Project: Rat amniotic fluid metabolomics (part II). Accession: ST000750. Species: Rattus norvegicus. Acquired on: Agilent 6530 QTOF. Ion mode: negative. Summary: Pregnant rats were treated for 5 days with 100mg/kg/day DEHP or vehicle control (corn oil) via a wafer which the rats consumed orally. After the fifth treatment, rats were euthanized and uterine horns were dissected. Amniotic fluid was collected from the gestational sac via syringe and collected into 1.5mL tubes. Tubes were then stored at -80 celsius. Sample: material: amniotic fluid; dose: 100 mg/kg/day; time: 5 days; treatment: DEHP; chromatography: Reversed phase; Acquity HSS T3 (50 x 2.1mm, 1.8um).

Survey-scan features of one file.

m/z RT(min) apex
788.524 24.39 8.4e3
802.562 24.40 6.0e4
870.548 24.41 1.1e4
792.533 24.41 7.5e3
217.952 24.41 1.5e4
255.233 24.44 9.5e3
764.524 24.46 2.6e4
852.577 24.47 2.2e4
746.514 24.53 2.1e4
828.577 24.53 1.2e4
509.377 24.53 6.1e3
473.401 24.53 5.1e3
843.584 24.59 6.3e3
775.599 24.60 2.8e4
530.271 24.60 6.6e3
130.944 24.61 1.5e5
100.934 24.61 1.2e5
421.227 24.61 6.9e4
325.185 24.61 4.1e4
514.276 24.61 2.7e4
486.278 24.61 1.9e4
504.248 24.61 1.0e4
765.568 24.61 1.0e4
293.180 24.61 7.7e3
110.976 24.61 5.9e3
722.514 24.61 7.1e4
485.273 24.61 3.0e4
574.498 24.61 2.7e4
584.526 24.61 1.3e4
896.566 24.61 1.1e4
790.507 24.61 8.0e3
906.593 24.61 7.2e3
566.247 24.61 5.7e3
128.949 24.62 7.7e3
552.267 24.62 6.5e3
98.939 24.62 6.0e3
160.842 24.62 5.4e3
134.894 24.63 1.4e4
556.219 24.63 1.3e4
546.191 24.64 8.4e3
772.528 24.67 1.1e4
778.561 24.68 7.2e4
846.548 24.68 1.4e4
768.532 24.69 8.1e3
908.518 24.69 5.8e3
748.530 24.76 1.8e4
283.264 24.76 5.6e3
716.525 24.80 9.6e3
173.958 24.81 6.1e3
217.952 24.81 1.5e4
794.548 24.81 1.3e4
173.926 24.81 9.8e3
129.936 24.81 8.7e3
367.358 24.81 6.0e3
804.578 24.82 1.1e5
872.564 24.82 1.8e4
934.534 24.82 7.3e3
790.539 24.88 8.4e3
878.593 24.91 8.9e3
742.539 24.95 7.1e3
834.528 24.98 8.0e3
766.540 24.99 6.0e4
854.593 25.01 5.8e4
922.579 25.01 1.1e4
844.564 25.01 7.1e3
955.973 25.04 2.2e4
982.991 25.04 2.2e4
966.001 25.04 1.8e4
119.036 25.04 1.8e4
800.626 25.04 6.0e3
610.541 25.06 1.4e4
600.513 25.07 2.1e4
830.592 25.08 3.8e4
898.578 25.08 8.6e3
820.562 25.08 5.6e3
255.233 25.11 9.0e3
982.991 25.12 2.2e4
700.527 25.16 8.4e3
750.544 25.17 7.4e3
774.544 25.25 1.3e4
790.597 25.32 8.6e3
803.629 25.34 7.1e3
750.544 25.36 1.2e4
806.591 25.46 1.3e4
744.555 25.61 5.5e3
173.928 25.61 5.9e3
832.607 25.64 2.0e4
855.660 25.72 1.5e4
940.619 26.07 5.2e3
200.858 26.27 5.4e3
831.661 26.36 1.3e4
857.676 26.49 2.7e4
847.647 26.49 5.8e3
925.663 26.51 6.5e3
680.576 26.51 6.5e3
776.551 26.52 1.0e4
119.036 26.67 8.7e3
119.036 27.04 1.0e4
966.001 27.04 6.4e3
778.566 27.55 1.1e4
